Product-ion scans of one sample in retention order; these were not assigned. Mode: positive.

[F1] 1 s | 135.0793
<pre>
135.079:597
94.053:795
93.045:999
84.033:136
83.025:36
68.038:21
</pre>

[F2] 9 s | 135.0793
<pre>
135.079:595
94.053:825
93.045:999
84.033:122
83.025:32
68.038:21
</pre>

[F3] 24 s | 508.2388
<pre>
197.098:30
197.081:50
179.070:58
152.110:27
147.044:39
137.059:149
132.102:917
86.097:999
</pre>

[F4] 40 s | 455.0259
<pre>
409.020:271
391.010:27
372.998:33
363.014:48
330.990:69
326.994:36
312.979:21
302.994:61
276.977:63
252.979:296
234.968:126
164.042:76
163.039:999
145.028:111
135.044:113
121.028:21
117.034:39
89.039:27
</pre>

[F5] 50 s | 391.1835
<pre>
355.163:83
309.319:29
271.141:999
229.131:174
149.023:268
143.031:62
135.945:30
93.962:30
71.086:44
</pre>

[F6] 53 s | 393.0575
<pre>
393.057:747
390.051:59
309.182:74
307.235:62
178.057:423
177.055:596
163.038:238
151.132:60
150.091:80
146.032:135
145.028:239
101.116:310
100.112:999
99.990:65
</pre>

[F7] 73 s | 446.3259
<pre>
446.326:652
354.090:38
178.058:999
177.054:965
150.064:23
149.059:26
146.032:315
145.028:374
141.018:22
118.037:45
117.034:59
</pre>

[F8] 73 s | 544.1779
<pre>
544.178:999
382.126:191
340.025:73
310.012:60
283.998:58
275.258:57
251.090:101
177.055:447
145.028:97
91.963:70
</pre>

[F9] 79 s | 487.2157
<pre>
487.211:999
355.171:28
335.093:30
333.079:125
311.215:14
310.212:16
294.187:14
249.133:12
223.116:97
222.113:156
178.059:77
177.055:156
165.055:19
146.032:22
145.028:76
134.954:12
123.044:46
72.081:22
71.023:11
62.932:9
</pre>

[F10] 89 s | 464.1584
<pre>
163.075:502
131.049:999
103.055:119
</pre>

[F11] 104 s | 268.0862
<pre>
263.081:640
245.070:999
227.060:368
211.752:38
189.044:170
171.033:85
75.071:36
70.991:36
</pre>

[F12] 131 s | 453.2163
<pre>
399.348:133
398.342:999
396.325:63
363.042:32
362.030:47
290.008:29
287.994:72
271.998:42
259.999:42
253.980:30
235.999:46
217.987:76
215.971:40
201.992:33
199.978:82
195.980:29
187.976:65
185.960:36
176.986:30
174.970:32
173.962:28
162.969:149
161.961:44
158.973:37
157.966:29
144.958:193
98.097:90
55.935:50
</pre>

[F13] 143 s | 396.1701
<pre>
396.172:786
379.201:59
277.919:48
250.194:55
225.045:66
217.081:151
211.123:592
210.121:483
209.117:521
208.075:611
199.069:53
193.070:158
189.068:100
184.065:75
180.063:493
174.062:57
137.086:195
136.084:457
135.081:999
131.001:61
107.050:111
62.924:45
56.966:56
</pre>

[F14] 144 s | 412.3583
<pre>
412.359:999
394.311:118
218.761:21
187.041:22
129.840:22
112.113:50
52.082:18
</pre>

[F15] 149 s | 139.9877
<pre>
116.972:195
114.089:150
74.097:999
57.936:34
56.966:51
</pre>

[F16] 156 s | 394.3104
<pre>
394.310:999
377.194:15
209.117:263
191.105:6
135.080:186
107.049:9
98.097:56
</pre>

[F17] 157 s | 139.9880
<pre>
116.972:222
114.089:153
98.985:22
98.060:20
74.097:999
70.942:20
57.936:49
56.966:55
</pre>

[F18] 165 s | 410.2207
<pre>
387.205:999
369.194:864
351.184:380
333.174:145
247.085:433
229.074:504
196.922:76
</pre>

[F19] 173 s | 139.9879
<pre>
116.972:257
114.089:155
98.985:23
74.097:999
57.936:57
56.966:62
</pre>

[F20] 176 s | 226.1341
<pre>
226.134:999
184.985:17
180.018:35
179.980:30
162.008:125
161.970:176
158.176:21
143.997:35
139.989:23
135.985:14
133.974:23
132.967:32
117.980:154
116.972:65
115.964:15
114.957:49
104.055:15
104.021:14
102.971:20
97.992:15
84.960:143
</pre>

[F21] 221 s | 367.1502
<pre>
367.150:999
343.881:34
331.174:25
303.884:23
284.071:16
196.000:17
178.204:16
128.862:16
</pre>

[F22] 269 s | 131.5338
<pre>
116.973:81
115.965:278
106.015:107
97.010:999
88.005:805
86.097:126
78.999:34
</pre>

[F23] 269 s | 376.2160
<pre>
353.199:339
335.190:999
317.178:194
264.237:65
252.224:54
238.873:55
193.971:60
128.986:58
128.867:55
112.027:51
64.076:57
56.966:66
</pre>

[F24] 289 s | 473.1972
<pre>
473.197:999
455.189:102
417.406:31
372.992:34
337.204:165
319.195:92
246.990:31
228.978:172
210.968:98
190.962:183
172.952:300
154.941:101
82.028:34
61.058:28
</pre>

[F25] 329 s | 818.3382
<pre>
818.330:170
577.243:163
265.107:254
242.994:47
219.102:52
173.096:198
173.057:51
171.214:46
140.995:45
135.081:107
131.034:999
91.969:114
57.034:365
</pre>

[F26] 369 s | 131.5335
<pre>
116.972:83
115.964:234
111.021:21
106.015:125
97.010:999
88.005:679
78.999:26
</pre>

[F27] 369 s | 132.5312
<pre>
118.968:93
117.960:222
115.965:29
112.018:29
107.013:117
101.012:29
100.015:35
98.008:999
97.010:97
89.003:796
88.005:80
86.097:37
79.997:26
</pre>

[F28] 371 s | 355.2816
<pre>
355.282:999
331.916:155
308.898:359
218.867:111
113.020:67
</pre>

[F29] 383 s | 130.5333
<pre>
113.964:253
96.010:227
87.005:999
84.045:96
77.999:36
72.938:23
</pre>

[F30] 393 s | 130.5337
<pre>
113.964:254
96.010:215
87.005:999
84.045:41
77.999:40
72.938:21
72.082:29
</pre>

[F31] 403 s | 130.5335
<pre>
113.964:296
96.010:229
87.005:999
85.077:21
84.045:23
77.999:51
72.938:28
72.082:30
</pre>

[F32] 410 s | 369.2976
<pre>
369.298:999
128.171:78
</pre>

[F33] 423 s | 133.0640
<pre>
133.064:999
123.965:24
119.957:21
118.968:35
118.040:21
117.960:116
109.949:69
109.943:11
108.012:35
107.049:36
107.013:66
106.053:70
105.045:45
101.011:46
99.007:118
98.008:468
93.045:46
92.038:140
91.939:44
90.002:119
89.003:377
88.022:91
87.056:18
80.050:11
68.014:20
65.027:107
64.928:19
52.019:21
</pre>

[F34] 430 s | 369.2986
<pre>
369.298:999
324.096:58
</pre>

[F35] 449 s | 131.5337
<pre>
121.966:102
116.972:85
115.964:244
111.021:34
107.951:30
106.015:118
100.014:29
97.010:999
91.030:67
89.941:32
88.005:789
86.097:39
85.077:70
79.000:26
62.930:119
</pre>

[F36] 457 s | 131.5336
<pre>
121.966:72
116.972:96
115.964:224
107.951:29
106.015:106
97.010:999
91.030:109
88.005:785
86.097:30
85.077:60
78.999:33
62.930:87
</pre>

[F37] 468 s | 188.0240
<pre>
188.025:42
175.004:50
173.082:21
165.077:22
165.008:999
161.082:57
148.086:31
148.074:31
147.079:354
147.066:194
146.998:172
146.980:28
146.071:40
123.982:271
123.964:150
122.071:28
121.966:192
120.976:24
120.055:47
107.061:160
106.053:470
81.045:21
65.027:95
64.928:38
62.930:66
</pre>

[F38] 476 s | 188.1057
<pre>
188.106:60
175.004:54
165.089:22
165.077:51
165.008:999
161.082:65
148.087:31
148.074:36
147.079:449
147.067:262
146.998:156
146.981:41
146.071:41
123.982:281
123.965:157
122.072:44
121.966:205
120.976:35
120.056:57
107.061:213
106.053:628
105.972:23
81.045:36
79.030:28
66.035:37
65.027:145
64.928:31
62.930:48
</pre>

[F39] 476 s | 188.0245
<pre>
188.024:49
175.004:62
165.077:25
165.008:999
161.082:38
148.087:32
147.079:365
147.067:169
146.998:131
146.980:21
146.071:24
123.982:314
123.965:131
122.071:29
121.966:194
120.056:44
107.061:148
106.053:506
105.972:33
81.045:25
66.035:30
65.027:140
64.928:21
62.930:56
</pre>

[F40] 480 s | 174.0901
<pre>
174.090:999
147.079:109
134.072:16
133.064:522
132.055:29
111.056:26
110.048:15
106.053:134
92.037:732
65.027:112
</pre>

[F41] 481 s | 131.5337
<pre>
121.966:65
116.972:84
115.964:232
111.021:34
107.951:22
106.015:118
97.010:999
91.030:547
88.005:796
86.097:39
85.077:37
78.999:26
62.930:67
57.936:21
</pre>

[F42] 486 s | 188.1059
<pre>
188.106:117
175.004:42
165.090:27
165.078:43
165.008:999
161.083:100
148.087:39
148.075:33
147.079:561
147.067:343
146.998:128
146.980:34
146.071:31
123.982:304
123.965:177
121.967:216
120.056:45
107.061:309
106.053:812
105.045:27
93.045:32
84.045:26
79.030:31
67.030:30
66.035:43
65.027:142
64.928:37
62.930:50
</pre>

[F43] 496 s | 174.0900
<pre>
174.090:999
147.079:103
134.071:22
133.063:519
132.081:16
132.056:33
111.055:27
107.048:27
106.053:123
92.037:716
65.027:120
52.019:19
</pre>

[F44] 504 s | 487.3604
<pre>
487.361:999
425.956:65
418.882:208
350.892:287
300.916:154
298.877:112
288.921:275
282.905:89
220.934:239
178.845:71
90.977:974
</pre>

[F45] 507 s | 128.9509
<pre>
123.966:82
112.100:213
111.969:250
109.023:26
105.955:29
95.012:282
94.013:57
88.953:27
87.056:29
86.007:999
85.007:162
77.002:36
70.942:28
69.935:39
</pre>

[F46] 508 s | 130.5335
<pre>
125.961:40
113.964:267
96.010:144
87.005:999
77.999:44
72.938:28
71.930:22
</pre>

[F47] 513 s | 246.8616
<pre>
226.893:411
223.920:42
219.090:999
208.925:51
208.883:100
199.065:50
190.063:131
180.888:68
174.180:48
92.033:50
89.089:41
55.935:58
</pre>

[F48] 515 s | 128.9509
<pre>
123.966:187
112.100:67
111.969:249
105.955:69
95.012:256
88.953:29
87.945:88
87.056:43
86.007:999
84.045:28
83.049:52
77.002:23
70.943:73
69.935:145
65.020:22
57.034:38
</pre>

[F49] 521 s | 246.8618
<pre>
226.894:691
219.090:999
219.016:70
208.884:139
169.025:60
159.940:66
122.991:62
84.960:74
</pre>

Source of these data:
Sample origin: Solanum tuberosum
Instrument: Orbitrap
Extract: methanol with 1% acetic acid
Material: tuber skin (periderm)
Keywords: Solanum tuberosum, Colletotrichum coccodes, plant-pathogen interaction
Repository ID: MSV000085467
